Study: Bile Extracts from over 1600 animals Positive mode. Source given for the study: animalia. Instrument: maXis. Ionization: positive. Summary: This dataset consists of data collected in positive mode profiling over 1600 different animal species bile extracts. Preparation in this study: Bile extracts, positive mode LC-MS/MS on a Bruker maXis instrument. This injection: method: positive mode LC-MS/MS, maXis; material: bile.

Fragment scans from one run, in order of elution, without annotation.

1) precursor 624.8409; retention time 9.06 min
strong (>30%): 622.030
medium (5-30%): 623.035 540.005 226.951 216.922 558.004 158.962 477.975
weak (<5%): 393.971 455.978 475.996 200.957 413.979

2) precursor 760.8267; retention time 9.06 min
strong (>30%): 226.948 184.073 216.922 158.966
medium (5-30%): 218.918 200.956 352.892 362.926 284.906 420.872 185.072 420.834 422.870 490.862 161.143 355.004 217.030 285.011

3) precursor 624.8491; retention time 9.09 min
strong (>30%): 622.029
medium (5-30%): 623.038 226.948 540.005 216.923 158.964 413.972 477.982 621.913 558.012
weak (<5%): 200.960 351.948 475.978 478.985 541.009

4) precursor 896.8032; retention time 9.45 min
strong (>30%): 226.952 352.898
medium (5-30%): 216.926 420.875 158.963 430.921 560.507 218.919 200.951 284.910 362.926 488.870 362.900 294.936 270.977 430.899 422.868 227.954

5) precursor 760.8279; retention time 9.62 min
strong (>30%): 226.951 216.921 158.967
medium (5-30%): 218.916 184.072 362.928 227.959 216.892 352.902 420.877 200.949 421.230 294.925 286.971 354.889 336.923 218.889 422.851

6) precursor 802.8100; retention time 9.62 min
strong (>30%): 226.950 200.953 270.975
medium (5-30%): 158.963 336.924 184.072 362.929 260.950 243.940 226.915 430.924 218.923 268.962 394.880 216.920 294.934 378.924 326.890

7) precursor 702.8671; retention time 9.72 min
strong (>30%): 226.952
medium (5-30%): 158.965 294.934 362.926 216.914
weak (<5%): 200.952 227.953 218.925 244.979 176.067

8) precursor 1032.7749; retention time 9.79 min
strong (>30%): 226.950
medium (5-30%): 216.922 488.880 420.886 352.898 158.967 624.838 270.964 336.933 692.833 218.913 556.845 200.945 354.894 394.885 362.906 490.860 566.887

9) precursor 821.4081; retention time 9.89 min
strong (>30%): 685.431 686.436
medium (5-30%): 226.949 216.924 687.439 685.315 158.963
weak (<5%): 294.939 200.954 412.862

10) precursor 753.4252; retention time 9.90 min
strong (>30%): 685.435 686.432
medium (5-30%): 226.951 216.926 687.456 158.969 687.417 218.901 284.902 726.453 270.957 686.336
weak (<5%): 688.458 685.246 551.339 686.247 200.956 176.987

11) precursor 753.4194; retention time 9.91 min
strong (>30%): 685.432 226.951 686.435
medium (5-30%): 216.921 687.436 158.964 218.912 342.874 200.941 410.857 685.323 135.004 685.234 546.826 286.946
weak (<5%): 270.959 404.928 489.234

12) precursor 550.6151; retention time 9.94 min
strong (>30%): 296.329
medium (5-30%): 264.271 226.948 297.339 134.999 216.917 213.007 300.325 200.955 296.287 162.053 298.341 547.467

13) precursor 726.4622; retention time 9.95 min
strong (>30%): 685.435 686.438
medium (5-30%): 687.443

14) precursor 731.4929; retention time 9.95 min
strong (>30%): 687.438 686.438 226.952
medium (5-30%): 158.967 688.435 216.919 200.946 362.929 686.341 134.999 439.168 430.907 394.900 325.891 270.961 362.875 218.926 392.888

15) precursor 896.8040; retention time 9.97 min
strong (>30%): 226.954 352.891 216.922
medium (5-30%): 294.937 420.895 430.910 135.003 362.922 218.919 420.862 200.952 488.873 270.975 354.901 421.215 336.901 404.913 158.955

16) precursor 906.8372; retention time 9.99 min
strong (>30%): 226.950 362.925
medium (5-30%): 430.913 158.963 294.926 498.899 566.879 200.954 270.983
weak (<5%): 216.910 227.951 420.878 296.973 363.939 362.857 336.928 496.008 406.963

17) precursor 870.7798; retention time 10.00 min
strong (>30%): 226.950
medium (5-30%): 200.950 158.965 270.969 362.927 336.927 394.884 294.924 216.922 430.914 269.993 352.896 268.965 870.771 362.871 464.203
weak (<5%): 227.944 135.004

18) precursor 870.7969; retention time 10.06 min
strong (>30%): 226.952
medium (5-30%): 362.922 270.979 430.900 200.951 216.918 336.920 420.881 158.967 462.845 244.976 135.004 294.939 324.991 396.928 524.825 318.857 460.858

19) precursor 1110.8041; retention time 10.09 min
strong (>30%): 226.948 430.911
medium (5-30%): 498.892 566.879 362.932 362.904 158.964 270.973 200.956 294.942 634.858 702.886 770.879 120.008 431.873 430.848 336.925 226.898

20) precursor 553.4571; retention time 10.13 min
strong (>30%): 550.626 551.628 553.455
medium (5-30%): 296.328 216.924 158.965 226.953 297.335 298.342 551.514
weak (<5%): 283.011 218.923 213.005 172.969 147.004 300.307

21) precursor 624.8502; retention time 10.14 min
strong (>30%): 622.030 226.952
medium (5-30%): 623.034 216.923 158.964 540.014 200.945 218.923 393.965
weak (<5%): 621.863 477.994 558.004 559.040 269.943 125.993 553.456 622.961 135.004

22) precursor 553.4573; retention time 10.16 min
strong (>30%): 550.625 551.636 553.454
medium (5-30%): 296.329 226.944 216.919 158.965 550.547 297.336 550.493 289.855 300.322 298.346 176.072 216.862
weak (<5%): 140.977 534.599 535.588

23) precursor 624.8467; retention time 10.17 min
strong (>30%): 622.026 226.953 216.924
medium (5-30%): 158.964 623.027 539.995 218.918 477.982 226.925 200.952 541.015 558.009 393.978
weak (<5%): 421.222 455.970 475.988 478.979 270.974

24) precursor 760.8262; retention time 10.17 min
strong (>30%): 226.951 216.920
medium (5-30%): 218.921 200.947 352.891 158.963 294.942 184.066 270.979 362.921 354.868
weak (<5%): 284.905 420.865 421.155 135.002 226.856 298.037 162.051

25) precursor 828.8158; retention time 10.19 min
strong (>30%): 226.951 216.921 362.921 218.921 352.897
medium (5-30%): 200.956 158.959 430.910 420.888 352.848 301.141 488.881 294.943 226.889 270.980 422.866 354.887 184.066

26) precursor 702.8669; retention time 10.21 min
strong (>30%): 226.951
medium (5-30%): 158.963 362.926 294.933 227.956
weak (<5%): 430.919

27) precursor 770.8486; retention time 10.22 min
strong (>30%): 226.951
medium (5-30%): 158.963 362.925 294.931 430.914
weak (<5%): 553.442 216.922 227.951 430.864

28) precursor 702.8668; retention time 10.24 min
strong (>30%): 226.951 158.964
medium (5-30%): 362.924 294.936
weak (<5%): 430.916 227.954

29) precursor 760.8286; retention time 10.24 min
strong (>30%): 226.951 216.924 158.963
medium (5-30%): 352.902 218.920 420.887 184.076 200.953 362.929 227.954 420.856 354.903 286.044 217.938 421.235 294.935 134.999 162.050

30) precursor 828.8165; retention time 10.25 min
strong (>30%): 226.950 216.922
medium (5-30%): 352.896 362.920 158.964 420.882 294.935 200.952 430.916 218.924 555.438 420.802 498.896 227.965
weak (<5%): 352.823 184.070 349.882 230.976

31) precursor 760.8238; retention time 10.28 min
strong (>30%): 226.952 216.923
medium (5-30%): 158.965 352.897 218.925 362.921 294.942 200.949 218.899 430.921 135.003 420.899
weak (<5%): 336.912 184.074 284.914 176.065 270.968 362.882

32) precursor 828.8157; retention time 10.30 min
strong (>30%): 226.950 216.920
medium (5-30%): 352.895 158.963 200.951 135.003 354.893 420.893 218.920 420.861 336.927 294.946 488.877 430.934 362.921 217.927 251.025
weak (<5%): 490.877

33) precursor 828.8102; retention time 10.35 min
strong (>30%): 226.951 216.922
medium (5-30%): 352.895 158.962 218.921 420.881 354.896 430.907 200.954 488.878 294.933 362.905 270.961 422.881 227.953 184.076
weak (<5%): 404.902 498.872

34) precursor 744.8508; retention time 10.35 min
strong (>30%): 200.951 270.974 226.951 135.003
medium (5-30%): 336.930 158.962 136.004 430.909 404.893 337.913 386.897 271.981 218.918 201.955 294.932 406.938 340.043 365.092

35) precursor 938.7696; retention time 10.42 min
strong (>30%): 226.950
medium (5-30%): 362.922 430.916 158.963 270.976 498.895 200.950 294.940 294.908 307.958 394.886 352.878 464.895 216.926 404.912 271.979 260.945 472.906

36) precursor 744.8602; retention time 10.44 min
strong (>30%): 200.953 226.953 270.970
medium (5-30%): 336.931 135.003 158.966 216.923 404.920 340.958 334.930 294.924 204.033 270.880 357.043
weak (<5%): 406.948 332.862 174.934 200.889

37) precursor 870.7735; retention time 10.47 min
strong (>30%): 226.952
medium (5-30%): 158.965 200.951 294.937 430.911 362.921 394.881 226.908 336.924 315.014 243.942 270.972 498.889 404.900 218.925 227.957 420.884 216.924

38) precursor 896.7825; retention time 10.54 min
strong (>30%): 226.951 216.918
medium (5-30%): 158.966 352.894 420.885 354.899 200.952 362.930 158.952 422.873 294.935 270.972 488.863 336.929 135.010 218.922 284.914 430.898

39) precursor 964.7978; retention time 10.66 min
strong (>30%): 226.951 362.922
medium (5-30%): 420.882 352.895 216.924 430.910 270.983 158.965 200.955 354.906 284.904 488.841 422.881 243.947 200.892 490.844 895.797 135.002

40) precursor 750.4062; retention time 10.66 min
strong (>30%): 709.385 711.385 710.392
medium (5-30%): 712.381 226.952 270.979 216.927 158.970 243.943 135.004 120.989 711.242
weak (<5%): 226.907 693.354 712.309 202.998 710.294 200.956

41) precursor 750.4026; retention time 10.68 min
strong (>30%): 709.381 710.378 711.382
medium (5-30%): 226.951 712.364 216.926 158.962 135.001 270.976 711.290 294.936 711.244 693.353 271.970 712.316
weak (<5%): 413.265 352.915 218.923

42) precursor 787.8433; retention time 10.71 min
strong (>30%): 226.950
medium (5-30%): 184.077 362.919 135.004 200.954 176.066 243.930 244.983 270.982 158.963 447.901 216.924 312.036 336.899 243.967 310.997 154.052 450.918

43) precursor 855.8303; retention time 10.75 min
strong (>30%): 226.950
medium (5-30%): 362.929 200.955 430.885 158.967 379.915 243.948 430.911 216.918 311.930 270.983 294.943 135.001 312.031 447.874 447.908 226.895 243.921

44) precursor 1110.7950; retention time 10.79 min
strong (>30%): 226.949 430.914 362.922
medium (5-30%): 566.874 498.900 294.937 158.965 634.874 270.980 702.877 336.913 838.836 227.955 226.903 135.002 770.869 498.835 770.819

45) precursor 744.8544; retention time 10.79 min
strong (>30%): 200.951 270.976 226.942
medium (5-30%): 336.921 135.003 158.965 270.930 271.981 276.961 430.904 269.995 336.978 159.970 404.913 406.943 362.913
weak (<5%): 109.107 338.969

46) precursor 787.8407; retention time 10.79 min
strong (>30%): 226.950
medium (5-30%): 176.061 362.916 312.029 200.952 294.938 134.996 430.917 430.867 244.973 243.929 380.953 158.967 516.937 227.950 336.934 447.900 184.071

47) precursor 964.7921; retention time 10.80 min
strong (>30%): 226.951
medium (5-30%): 420.888 362.929 216.918 352.900 354.893 430.908 218.916 158.962 294.926 488.875 270.974 352.852 556.875 713.507 372.901 200.952 421.232

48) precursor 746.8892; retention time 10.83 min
strong (>30%): 200.951 226.951 270.975
medium (5-30%): 336.925 135.003 336.894 709.367 158.964 201.952 268.936 405.925 342.870 270.926 269.992 243.944 336.997 709.330 474.935

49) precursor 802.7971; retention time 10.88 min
strong (>30%): 226.949
medium (5-30%): 362.921 270.980 158.960 135.000 200.949 258.955 430.885 294.933
weak (<5%): 162.013 227.945 271.978 430.859 437.179 498.919 336.907 172.048 732.311

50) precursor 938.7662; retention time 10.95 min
strong (>30%): 226.951 362.921
medium (5-30%): 430.911 158.967 135.007 498.907 226.910 294.942 270.974 336.920 566.882 460.843 474.865 437.176 702.881 392.946 462.862 301.211

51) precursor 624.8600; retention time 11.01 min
strong (>30%): 622.030 226.953
medium (5-30%): 623.028 216.929 158.964 540.012 621.935 477.983 311.947 557.984 413.972 558.037 455.986 476.004
weak (<5%): 136.013 621.874 270.975 352.888

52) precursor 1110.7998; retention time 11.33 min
strong (>30%): 226.953 430.912 362.920 566.904 498.902
medium (5-30%): 634.864 294.943 158.960 770.862 702.870 270.978 431.914 243.938 770.809 499.872 135.007 336.905 226.911

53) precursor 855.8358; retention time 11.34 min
strong (>30%): 226.954
medium (5-30%): 243.942 135.001 176.064 294.942 200.952 379.916 430.921 404.922 270.976 447.899 379.875 312.026 362.931 158.964 446.898 311.012 227.960

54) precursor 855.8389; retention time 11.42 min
strong (>30%): 226.952 243.942
medium (5-30%): 158.962 270.972 362.928 430.914 200.957 135.006 447.912 216.926 379.929 294.947 315.014 352.896 498.927 242.942 176.068 379.895

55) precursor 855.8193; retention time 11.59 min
strong (>30%): 226.950
medium (5-30%): 158.962 243.940 447.899 362.924 135.002 270.973 312.032 312.973 294.909 310.917 430.887 498.900 172.038 200.926 474.940 379.913 216.922

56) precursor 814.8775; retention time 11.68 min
strong (>30%): 270.976 226.951 135.002
medium (5-30%): 200.954 268.964 158.963 336.930 338.954 362.921 474.957 120.993 430.916 458.345 271.963 268.927 134.017 210.049 132.989

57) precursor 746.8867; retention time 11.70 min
strong (>30%): 270.977 200.952 226.950 135.001
medium (5-30%): 336.921 158.967 271.973 202.993 269.992 270.918 294.938 268.950 362.931 477.136 539.468
weak (<5%): 472.887 339.056 404.900

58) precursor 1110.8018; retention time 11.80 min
strong (>30%): 226.949 430.910 362.923 498.897
medium (5-30%): 566.887 158.966 770.829 634.858 294.938 227.959 702.838 364.931 135.004 838.837 636.894 770.878 906.809 567.880

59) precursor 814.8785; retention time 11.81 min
strong (>30%): 270.976 135.002 226.947 200.951
medium (5-30%): 158.965 336.930 362.929 406.950 134.967 340.036 342.035 338.964 271.984 226.905 269.991 811.695 270.919 378.957

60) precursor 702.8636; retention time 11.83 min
strong (>30%): 226.951
medium (5-30%): 158.966 294.935 362.926
weak (<5%): 227.955 226.887

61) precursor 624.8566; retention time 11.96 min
strong (>30%): 622.026
medium (5-30%): 226.950 540.017 623.042 200.959 218.919 621.932 270.977 558.001 158.962 216.921 172.032 477.979 415.965 622.979 421.227 135.000 349.964

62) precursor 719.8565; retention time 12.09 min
strong (>30%): 226.953
medium (5-30%): 243.941 158.958 200.940 312.005 244.977 314.988 379.924 315.009 176.060 107.965 312.045 218.924 240.984
weak (<5%): 243.991 311.012 310.927 159.963

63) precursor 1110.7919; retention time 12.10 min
strong (>30%): 226.952 430.911 362.923 498.896
medium (5-30%): 158.964 566.897 634.868 702.857 431.912 294.928 200.948 216.925 566.827 227.957 702.820 298.035 270.982 226.889

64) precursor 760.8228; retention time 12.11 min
strong (>30%): 226.949 216.922
medium (5-30%): 200.951 158.965 352.891 218.914 270.989 362.921 420.891 184.072 294.933 336.934
weak (<5%): 135.007 284.911 185.075 268.927

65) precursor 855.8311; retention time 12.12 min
strong (>30%): 226.953 158.964
medium (5-30%): 243.942 362.911 200.947 216.919 379.923 430.929 447.912 226.901 311.934 270.976 310.926 498.894 430.889 514.888 294.942 174.954

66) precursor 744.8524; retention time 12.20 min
strong (>30%): 336.923 200.951 226.952 404.921
medium (5-30%): 158.965 268.937 472.890 337.929 270.979 362.910 430.902 200.906 540.882
weak (<5%): 583.868 310.929 336.804 335.921 447.890

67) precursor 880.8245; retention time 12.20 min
strong (>30%): 200.954 226.951 336.919 404.914
medium (5-30%): 472.905 540.887 158.963 362.922 146.983 608.883 378.920 447.886 430.921 216.926 337.920 810.591 405.921 270.949

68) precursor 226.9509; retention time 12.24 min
strong (>30%): 162.994 164.992
medium (5-30%): 172.993 163.998 185.984 166.093 186.010

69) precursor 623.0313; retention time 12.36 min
strong (>30%): 540.003 623.031 558.020 477.988 455.984
medium (5-30%): 475.992 393.972 415.972 413.980 541.012 331.947 291.930 351.962 269.941 289.944 248.979 292.931 333.945

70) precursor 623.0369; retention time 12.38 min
strong (>30%): 540.008 623.032 393.973 477.992
medium (5-30%): 558.022 476.000 413.977 415.969 455.981 541.002 333.951 351.958 457.984 349.966 292.922 557.965 331.955 125.992

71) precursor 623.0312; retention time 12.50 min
strong (>30%): 540.005 623.031 477.991 558.020
medium (5-30%): 475.990 393.969 455.984 415.972 413.976 331.951 541.011 353.954 351.960 289.942 457.985 373.959 333.944 478.984

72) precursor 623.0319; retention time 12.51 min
strong (>30%): 540.003 623.033 477.989 558.014
medium (5-30%): 393.972 475.990 455.988 413.975 415.972 541.010 331.954 289.946 351.962 478.983 353.958 457.974 245.938
weak (<5%): 395.962

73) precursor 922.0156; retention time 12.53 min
strong (>30%): 922.017
medium (5-30%): 301.141 622.025 565.477 388.889 639.505 442.730

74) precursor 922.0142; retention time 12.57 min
strong (>30%): 922.002
medium (5-30%): 301.140 622.016 918.611 622.069 278.906 790.001 399.655 284.813 262.909 366.840 553.492 483.921
weak (<5%): 171.977 840.953
